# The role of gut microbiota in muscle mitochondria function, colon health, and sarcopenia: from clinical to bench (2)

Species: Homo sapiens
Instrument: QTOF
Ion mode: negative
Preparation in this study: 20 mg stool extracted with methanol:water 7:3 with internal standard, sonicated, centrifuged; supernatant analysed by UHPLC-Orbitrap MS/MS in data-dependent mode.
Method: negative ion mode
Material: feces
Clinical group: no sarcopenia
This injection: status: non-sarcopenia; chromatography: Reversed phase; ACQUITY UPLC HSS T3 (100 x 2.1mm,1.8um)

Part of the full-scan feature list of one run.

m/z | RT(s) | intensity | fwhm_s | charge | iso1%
274.058 | 59 | 3.2e2 | 3 | - | -
152.082 | 60 | 4.6e2 | 3 | - | -
130.943 | 60 | 6.0e2 | 7 | - | -
981.016 | 60 | 3.4e2 | 13 | - | -
293.088 | 60 | 2.8e2 | 4 | - | -
159.066 | 61 | 9.0e2 | 5 | - | -
291.988 | 61 | 6.3e2 | 12 | - | -
269.915 | 61 | 3.6e2 | 3 | - | -
143.036 | 61 | 2.7e2 | 3 | - | -
144.103 | 61 | 7.4e2 | 3 | - | -
229.119 | 62 | 5.1e2 | 3 | - | -
281.247 | 62 | 4.8e2 | 13 | - | -
232.975 | 62 | 3.3e2 | 4 | - | -
165.913 | 62 | 4.0e2 | 9 | - | -
279.233 | 63 | 6.2e2 | 15 | - | -
225.932 | 63 | 4.9e2 | 7 | - | -
94.981 | 64 | 3.4e2 | 5 | - | -
122.894 | 64 | 4.9e2 | 3 | - | -
111.009 | 64 | 3.1e2 | 2 | - | -
93.046 | 65 | 1.2e3 | 3 | - | -
143.865 | 65 | 1.3e3 | 5 | - | -
257.819 | 65 | 1.3e3 | 3 | - | -
255.821 | 65 | 1.3e3 | 3 | - | -
203.104 | 65 | 1.2e3 | 3 | - | -
137.035 | 65 | 9.4e2 | 2 | - | -
259.815 | 65 | 6.1e2 | 3 | - | -
125.874 | 66 | 1.3e3 | 4 | - | -
187.109 | 66 | 1.2e3 | 3 | - | -
127.871 | 66 | 1.1e3 | 4 | - | -
230.114 | 66 | 9.9e2 | 3 | - | -
244.129 | 66 | 7.5e2 | 4 | - | -
201.802 | 66 | 7.3e2 | 2 | - | -
393.893 | 66 | 3.5e2 | 29 | - | -
157.863 | 66 | 3.1e2 | 2 | - | -
577.235 | 66 | 5.3e2 | 2 | - | -
113.989 | 66 | 2.8e2 | 3 | - | -
173.093 | 67 | 9.4e2 | 3 | - | -
176.057 | 67 | 2.8e2 | 3 | - | -
183.016 | 67 | 1.2e3 | 2 | - | -
480.099 | 67 | 1.1e3 | 3 | - | -
116.054 | 67 | 1.1e3 | 2 | - | -
242.067 | 67 | 1.1e3 | 4 | - | -
228.099 | 67 | 9.6e2 | 2 | - | -
386.094 | 67 | 8.7e2 | 2 | - | -
191.056 | 67 | 8.1e2 | 3 | - | -
210.027 | 67 | 7.7e2 | 2 | - | -
419.129 | 67 | 7.6e2 | 2 | - | -
212.056 | 67 | 7.3e2 | 4 | - | -
114.056 | 67 | 6.9e2 | 3 | - | -
295.082 | 67 | 6.3e2 | 4 | - | -
217.072 | 67 | 6.2e2 | 2 | - | -
293.087 | 67 | 6.1e2 | 3 | - | -
304.151 | 67 | 6.0e2 | 2 | - | -
269.070 | 67 | 5.8e2 | 2 | - | -
344.083 | 67 | 5.4e2 | 2 | - | -
245.075 | 67 | 5.4e2 | 2 | - | -
97.961 | 67 | 5.2e2 | 13 | - | -
137.025 | 67 | 4.9e2 | 3 | - | -
282.075 | 67 | 4.3e2 | 2 | - | -
143.035 | 67 | 4.2e2 | 6 | - | -
338.074 | 67 | 4.1e2 | 2 | - | -
370.098 | 67 | 3.8e2 | 2 | - | -
243.098 | 67 | 3.7e2 | 2 | - | -
412.109 | 67 | 3.1e2 | 2 | - | -
274.058 | 67 | 3.0e2 | 2 | - | -
81.953 | 67 | 3.0e2 | 2 | - | -
307.066 | 67 | 2.9e2 | 3 | - | -
286.056 | 68 | 1.3e3 | 3 | - | -
82.954 | 68 | 1.2e3 | 3 | - | -
436.109 | 68 | 1.0e3 | 3 | - | -
204.052 | 68 | 9.9e2 | 3 | - | -
274.094 | 68 | 9.1e2 | 2 | - | -
301.068 | 68 | 8.6e2 | 3 | - | -
301.103 | 68 | 8.4e2 | 3 | - | -
145.052 | 68 | 8.4e2 | 2 | - | -
231.135 | 68 | 7.2e2 | 3 | - | -
336.104 | 68 | 7.0e2 | 3 | - | -
458.115 | 68 | 6.4e2 | 2 | - | -
309.086 | 68 | 6.2e2 | 3 | - | -
239.066 | 68 | 6.2e2 | 4 | - | -
244.082 | 68 | 5.9e2 | 6 | - | -
288.073 | 68 | 5.8e2 | 6 | - | -
219.051 | 68 | 5.4e2 | 2 | - | -
311.082 | 68 | 5.2e2 | 4 | - | -
257.076 | 68 | 5.0e2 | 3 | - | -
159.030 | 68 | 4.6e2 | 2 | - | -
169.050 | 68 | 4.5e2 | 6 | - | -
215.057 | 68 | 4.4e2 | 2 | - | -
92.026 | 68 | 4.2e2 | 2 | - | -
172.036 | 68 | 4.1e2 | 2 | - | -
179.020 | 68 | 4.0e2 | 2 | - | -
150.042 | 68 | 2.9e2 | 2 | - | -
329.094 | 68 | 2.6e2 | 2 | - | -
213.088 | 68 | 1.2e3 | 5 | - | -
154.051 | 68 | 8.8e2 | 3 | - | -
292.103 | 68 | 7.7e2 | 4 | - | -
401.049 | 68 | 6.7e2 | 4 | - | -
214.072 | 68 | 6.2e2 | 6 | - | -
326.073 | 68 | 5.7e2 | 6 | - | -
454.167 | 68 | 5.4e2 | 2 | - | -
96.010 | 68 | 5.4e2 | 5 | - | -
360.103 | 68 | 4.9e2 | 3 | - | -
234.043 | 68 | 4.5e2 | 2 | - | -
175.061 | 68 | 4.2e2 | 2 | - | -
115.040 | 68 | 4.1e2 | 4 | - | -
617.191 | 68 | 3.7e2 | 2 | - | -
616.135 | 68 | 3.5e2 | 2 | - | -
374.155 | 68 | 2.6e2 | 2 | - | -
279.038 | 69 | 1.3e3 | 2 | - | -
306.058 | 69 | 1.3e3 | 3 | - | -
248.023 | 69 | 1.1e3 | 3 | - | -
220.047 | 69 | 7.7e2 | 3 | - | -
238.072 | 69 | 4.9e2 | 13 | - | -
226.036 | 69 | 4.8e2 | 7 | - | -
281.036 | 69 | 4.4e2 | 2 | - | -
325.065 | 69 | 3.9e2 | 3 | - | -
178.037 | 69 | 7.3e2 | 5 | - | -
317.098 | 69 | 5.0e2 | 8 | - | -
619.208 | 69 | 4.5e2 | 3 | - | -
273.062 | 69 | 4.1e2 | 5 | - | -
206.996 | 70 | 9.3e2 | 4 | - | -
128.072 | 70 | 5.0e2 | 4 | - | -
369.955 | 70 | 4.9e2 | 12 | - | -
241.001 | 70 | 3.1e2 | 5 | - | -
232.081 | 70 | 5.8e2 | 9 | - | -
130.943 | 70 | 3.9e2 | 3 | - | -
116.018 | 70 | 3.5e2 | 10 | - | -
173.082 | 71 | 9.5e2 | 2 | - | -
259.130 | 71 | 8.3e2 | 5 | - | -
272.077 | 71 | 8.3e2 | 6 | - | -
186.077 | 71 | 7.0e2 | 5 | - | -
245.013 | 71 | 4.9e2 | 3 | - | -
245.035 | 71 | 3.4e2 | 2 | - | -
215.062 | 71 | 3.3e2 | 5 | - | -
87.046 | 72 | 1.0e3 | 4 | - | -
276.072 | 72 | 8.6e2 | 5 | - | -
192.031 | 72 | 5.2e2 | 8 | - | -
412.060 | 72 | 5.0e2 | 2 | - | -
404.087 | 72 | 4.2e2 | 2 | - | -
250.037 | 72 | 3.6e2 | 3 | - | -
983.989 | 72 | 3.1e2 | 6 | - | -
113.062 | 72 | 3.0e2 | 3 | - | -
274.141 | 72 | 2.4e2 | 2 | - | -
377.192 | 72 | 9.7e2 | 2 | - | -
282.075 | 72 | 7.2e2 | 4 | - | -
220.990 | 72 | 6.1e2 | 3 | - | -
246.098 | 72 | 5.7e2 | 4 | - | -
225.041 | 72 | 4.8e2 | 6 | - | -
123.902 | 72 | 3.3e2 | 4 | - | -
337.023 | 72 | 3.2e2 | 2 | - | -
173.046 | 73 | 5.4e2 | 8 | - | -
252.051 | 73 | 5.4e2 | 4 | - | -
306.118 | 73 | 4.1e2 | 3 | - | -
222.991 | 73 | 7.5e2 | 7 | - | -
231.098 | 73 | 6.1e2 | 5 | - | -
244.046 | 73 | 5.7e2 | 2 | - | -
189.088 | 74 | 4.9e2 | 2 | - | -
221.988 | 74 | 6.3e2 | 5 | - | -
210.940 | 74 | 5.3e2 | 3 | - | -
256.960 | 74 | 4.4e2 | 3 | - | -
271.924 | 74 | 3.5e2 | 3 | - | -
240.994 | 75 | 7.8e2 | 5 | - | -
265.078 | 75 | 7.4e2 | 3 | - | -
296.007 | 75 | 6.3e2 | 2 | - | -
206.022 | 75 | 6.2e2 | 5 | - | -
120.039 | 75 | 5.3e2 | 4 | - | -
249.903 | 75 | 4.8e2 | 4 | - | -
175.971 | 75 | 3.6e2 | 2 | - | -
127.871 | 75 | 1.2e3 | 20 | - | -
285.880 | 75 | 8.0e2 | 4 | - | -
279.857 | 75 | 8.0e2 | 5 | - | -
164.058 | 75 | 4.7e2 | 4 | - | -
251.988 | 75 | 2.8e2 | 3 | - | -
241.884 | 76 | 1.3e3 | 4 | - | -
206.997 | 76 | 1.1e3 | 3 | - | -
257.915 | 76 | 4.3e2 | 4 | - | -
216.088 | 76 | 2.5e2 | 3 | - | -
161.045 | 76 | 9.4e2 | 13 | - | -
240.051 | 76 | 8.5e2 | 8 | - | -
243.882 | 76 | 8.1e2 | 4 | - | -
277.860 | 76 | 8.1e2 | 4 | - | -
281.854 | 76 | 5.1e2 | 3 | - | -
151.040 | 76 | 4.7e2 | 7 | - | -
259.912 | 76 | 3.6e2 | 3 | - | -
277.085 | 76 | 2.9e2 | 2 | - | -
238.036 | 77 | 5.8e2 | 6 | - | -
254.069 | 77 | 1.0e3 | 5 | - | -
150.056 | 77 | 4.7e2 | 5 | - | -
160.041 | 78 | 1.2e3 | 5 | - | -
134.025 | 78 | 3.4e2 | 5 | - | -
303.053 | 78 | 3.1e2 | 4 | - | -
406.135 | 78 | 8.0e2 | 4 | - | -
227.066 | 78 | 6.0e2 | 3 | - | -
202.108 | 78 | 3.7e2 | 9 | - | -
267.025 | 78 | 3.3e2 | 3 | - | -
115.040 | 78 | 2.8e2 | 4 | - | -
257.075 | 79 | 5.7e2 | 4 | - | -
282.079 | 79 | 9.8e2 | 5 | - | -
514.893 | 79 | 2.9e2 | 5 | - | -
84.046 | 80 | 4.1e2 | 3 | - | -
165.043 | 80 | 4.0e2 | 5 | - | -
201.124 | 80 | 3.5e2 | 6 | - | -
1036.993 | 80 | 2.7e2 | 4 | - | -
372.956 | 80 | 5.9e2 | 8 | - | -
370.961 | 80 | 5.8e2 | 6 | - | -
121.030 | 81 | 4.1e2 | 5 | - | -
142.051 | 81 | 2.6e2 | 5 | - | -
269.914 | 81 | 6.4e2 | 29 | - | -
157.051 | 81 | 5.0e2 | 11 | - | -
301.069 | 81 | 4.9e2 | 4 | - | -
176.986 | 81 | 3.6e2 | 4 | - | -
426.127 | 81 | 2.8e2 | 3 | - | -
983.990 | 81 | 2.4e2 | 4 | - | -
145.862 | 82 | 4.3e2 | 32 | - | -
235.072 | 82 | 3.0e2 | 3 | - | -
465.117 | 83 | 5.0e2 | 8 | - | -
129.056 | 83 | 3.7e2 | 14 | - | -
124.891 | 83 | 3.6e2 | 6 | - | -
777.265 | 83 | 3.4e2 | 4 | - | -
186.883 | 83 | 3.3e2 | 2 | - | -
327.093 | 83 | 3.0e2 | 2 | - | -
147.067 | 84 | 7.0e2 | 13 | - | -
227.904 | 84 | 6.7e2 | 12 | - | -
157.863 | 84 | 3.6e2 | 13 | - | -
229.902 | 84 | 3.5e2 | 2 | - | -
290.087 | 84 | 3.2e2 | 4 | - | -
103.040 | 84 | 1.1e3 | 5 | - | -
201.835 | 84 | 2.9e2 | 9 | - | -
100.077 | 85 | 4.5e2 | 4 | - | -
306.904 | 85 | 4.2e2 | 5 | - | -
167.035 | 86 | 3.6e2 | 8 | - | -
185.875 | 86 | 2.9e2 | 4 | - | -
158.082 | 86 | 2.8e2 | 3 | - | -
254.067 | 86 | 6.2e2 | 5 | - | -
304.908 | 86 | 5.4e2 | 4 | - | -
291.101 | 86 | 3.9e2 | 5 | - | -
195.769 | 86 | 3.2e2 | 3 | - | -
251.078 | 87 | 9.5e2 | 4 | - | -
244.083 | 87 | 3.2e2 | 8 | - | -
114.056 | 87 | 2.6e2 | 3 | - | -
203.075 | 87 | 5.2e2 | 7 | - | -
202.028 | 87 | 3.1e2 | 5 | - | -
514.892 | 87 | 2.7e2 | 5 | - | -
321.904 | 88 | 9.4e2 | 5 | - | -
323.901 | 88 | 4.1e2 | 3 | - | -
103.921 | 88 | 8.9e2 | 42 | - | -
283.931 | 88 | 6.3e2 | 5 | - | -
257.066 | 88 | 6.1e2 | 4 | - | -
158.847 | 88 | 4.6e2 | 31 | - | -
241.070 | 88 | 3.0e2 | 2 | - | -
244.045 | 88 | 2.8e2 | 4 | - | -
196.048 | 89 | 1.2e3 | 6 | - | -
279.015 | 89 | 4.4e2 | 3 | - | -
468.150 | 89 | 4.1e2 | 5 | - | -
285.928 | 89 | 3.7e2 | 3 | - | -
194.049 | 89 | 9.2e2 | 6 | - | -
495.169 | 89 | 7.0e2 | 5 | - | -
266.088 | 89 | 4.8e2 | 3 | - | -
153.042 | 89 | 3.9e2 | 4 | - | -
178.834 | 90 | 1.1e3 | 102 | - | -
204.087 | 90 | 5.0e2 | 6 | - | -
124.891 | 90 | 3.6e2 | 5 | - | -
180.831 | 90 | 3.5e2 | 23 | - | -
59.015 | 90 | 2.9e2 | 9 | - | -
185.876 | 90 | 2.8e2 | 4 | - | -
981.016 | 91 | 3.5e2 | 33 | - | -
955.968 | 91 | 2.7e2 | 11 | - | -
186.883 | 91 | 2.7e2 | 4 | - | -
309.109 | 91 | 3.3e2 | 3 | - | -
149.918 | 92 | 3.6e2 | 4 | - | -
151.887 | 92 | 3.2e2 | 8 | - | -
255.858 | 92 | 4.1e2 | 6 | - | -
198.907 | 92 | 3.7e2 | 9 | - | -
200.863 | 93 | 9.8e2 | 5 | - | -
108.046 | 93 | 4.3e2 | 6 | - | -
182.897 | 93 | 3.0e2 | 3 | - | -
251.863 | 93 | 1.1e3 | 5 | - | -
239.931 | 93 | 8.4e2 | 5 | - | -
275.907 | 93 | 5.9e2 | 6 | - | -
202.860 | 93 | 4.9e2 | 5 | - | -
257.077 | 93 | 4.8e2 | 4 | - | -
241.928 | 93 | 3.3e2 | 4 | - | -
331.960 | 93 | 3.0e2 | 3 | - | -
359.156 | 93 | 3.0e2 | 6 | - | -
253.860 | 94 | 1.1e3 | 5 | - | -
263.975 | 94 | 4.2e2 | 4 | - | -
186.856 | 94 | 3.6e2 | 27 | - | -
219.880 | 94 | 3.4e2 | 4 | - | -
138.056 | 94 | 6.3e2 | 8 | - | -
283.068 | 95 | 1.1e3 | 5 | - | -
210.900 | 95 | 4.6e2 | 29 | - | -
153.055 | 95 | 4.3e2 | 5 | - | -
277.905 | 95 | 3.9e2 | 4 | - | -
181.839 | 95 | 3.3e2 | 14 | - | -
214.880 | 95 | 3.1e2 | 4 | - | -
252.051 | 95 | 1.3e3 | 5 | - | -
129.056 | 95 | 3.3e2 | 6 | - | -
243.898 | 96 | 5.8e2 | 28 | - | -
167.882 | 96 | 3.5e2 | 2 | - | -
983.990 | 96 | 2.8e2 | 6 | - | -
197.032 | 96 | 7.2e2 | 4 | - | -
116.072 | 96 | 5.7e2 | 5 | - | -
151.026 | 96 | 2.9e2 | 4 | - | -
188.093 | 97 | 1.2e3 | 8 | - | -
193.816 | 97 | 3.6e2 | 22 | - | -
141.017 | 97 | 3.6e2 | 17 | - | -
203.886 | 97 | 4.3e2 | 27 | - | -
233.102 | 97 | 3.3e2 | 3 | - | -
304.067 | 97 | 2.9e2 | 2 | - | -
245.867 | 97 | 2.7e2 | 3 | - | -
216.088 | 98 | 3.9e2 | 3 | - | -
219.978 | 98 | 8.9e2 | 28 | - | -
201.889 | 98 | 7.2e2 | 28 | - | -
165.912 | 98 | 6.7e2 | 30 | - | -
279.233 | 98 | 5.9e2 | 210 | - | -
179.841 | 99 | 7.7e2 | 28 | - | -
1036.992 | 99 | 2.6e2 | 4 | - | -
87.926 | 99 | 2.6e2 | 4 | - | -
222.952 | 99 | 5.4e2 | 28 | - | -
374.156 | 99 | 4.4e2 | 4 | - | -
373.173 | 99 | 3.9e2 | 3 | - | -
121.923 | 99 | 3.1e2 | 3 | - | -
955.969 | 99 | 2.7e2 | 5 | - | -
192.958 | 100 | 5.1e2 | 26 | - | -
184.885 | 100 | 4.4e2 | 27 | - | -
244.130 | 100 | 8.2e2 | 7 | - | -
224.827 | 100 | 6.8e2 | 101 | - | -
195.933 | 100 | 4.3e2 | 24 | - | -
332.146 | 100 | 4.2e2 | 5 | - | -
197.903 | 100 | 4.2e2 | 19 | - | -
359.156 | 100 | 2.6e2 | 2 | - | -
225.929 | 101 | 8.5e2 | 28 | - | -
223.847 | 101 | 6.6e2 | 25 | - | -
157.863 | 101 | 3.2e2 | 5 | - | -
167.882 | 101 | 2.8e2 | 2 | - | -
194.928 | 101 | 1.0e3 | 29 | - | -
177.845 | 101 | 7.4e2 | 29 | - | -
497.143 | 101 | 5.9e2 | 8 | - | -
232.975 | 101 | 4.7e2 | 10 | - | -
185.875 | 101 | 4.0e2 | 11 | - | -
258.145 | 102 | 6.1e2 | 5 | - | -
387.140 | 102 | 6.7e2 | 10 | - | -
130.943 | 102 | 4.8e2 | 31 | - | -
124.891 | 102 | 4.7e2 | 15 | - | -
180.067 | 102 | 3.8e2 | 5 | - | -
201.124 | 103 | 9.7e2 | 5 | - | -
302.065 | 103 | 6.1e2 | 3 | - | -
281.248 | 103 | 5.0e2 | 131 | - | -
264.051 | 103 | 3.8e2 | 12 | - | -
134.047 | 103 | 6.6e2 | 4 | - | -
209.949 | 103 | 5.6e2 | 23 | - | -
304.065 | 103 | 4.1e2 | 3 | - | -
321.072 | 104 | 4.5e2 | 8 | - | -
293.873 | 104 | 3.6e2 | 3 | - | -
151.887 | 104 | 3.1e2 | 5 | - | -
983.990 | 104 | 2.6e2 | 4 | - | -
255.899 | 104 | 4.1e2 | 2 | - | -
197.903 | 104 | 2.9e2 | 4 | - | -
231.135 | 105 | 1.2e3 | 7 | - | -
224.056 | 105 | 9.8e2 | 7 | - | -
241.921 | 105 | 7.9e2 | 4 | - | -
217.119 | 105 | 7.9e2 | 5 | - | -
243.917 | 105 | 4.8e2 | 3 | - | -
130.088 | 105 | 3.8e2 | 3 | - | -
167.909 | 105 | 3.8e2 | 8 | - | -
99.009 | 105 | 3.4e2 | 7 | - | -
267.936 | 105 | 2.9e2 | 3 | - | -
195.029 | 105 | 2.9e2 | 5 | - | -
981.017 | 106 | 3.1e2 | 6 | - | -
109.030 | 106 | 7.9e2 | 7 | - | -
140.035 | 106 | 6.7e2 | 5 | - | -
291.988 | 106 | 5.0e2 | 107 | - | -
201.834 | 107 | 3.2e2 | 7 | - | -
151.040 | 107 | 6.7e2 | 7 | - | -
301.061 | 107 | 5.2e2 | 6 | - | -
329.953 | 107 | 4.8e2 | 5 | - | -
287.943 | 108 | 1.1e3 | 6 | - | -
312.964 | 108 | 4.0e2 | 5 | - | -
334.035 | 108 | 9.8e2 | 6 | - | -
284.021 | 108 | 8.6e2 | 4 | - | -
103.055 | 108 | 6.5e2 | 4 | - | -
95.051 | 108 | 5.9e2 | 4 | - | -
249.049 | 108 | 5.6e2 | 4 | - | -
233.974 | 108 | 4.2e2 | 5 | - | -
268.946 | 108 | 4.2e2 | 4 | - | -
301.918 | 108 | 3.7e2 | 4 | - | -
337.010 | 108 | 3.5e2 | 4 | - | -
394.048 | 109 | 1.1e3 | 5 | - | -
254.975 | 109 | 6.7e2 | 4 | - | -
326.909 | 109 | 6.6e2 | 3 | - | -
472.056 | 109 | 5.8e2 | 2 | - | -
451.056 | 109 | 5.8e2 | 3 | - | -
288.155 | 109 | 5.0e2 | 3 | - | -
288.938 | 109 | 4.8e2 | 3 | - | -
480.029 | 109 | 4.8e2 | 2 | - | -
363.077 | 109 | 4.7e2 | 3 | - | -
342.077 | 109 | 4.5e2 | 3 | - | -
279.019 | 109 | 4.2e2 | 3 | - | -
203.026 | 109 | 2.9e2 | 3 | - | -
202.072 | 109 | 1.2e3 | 5 | - | -
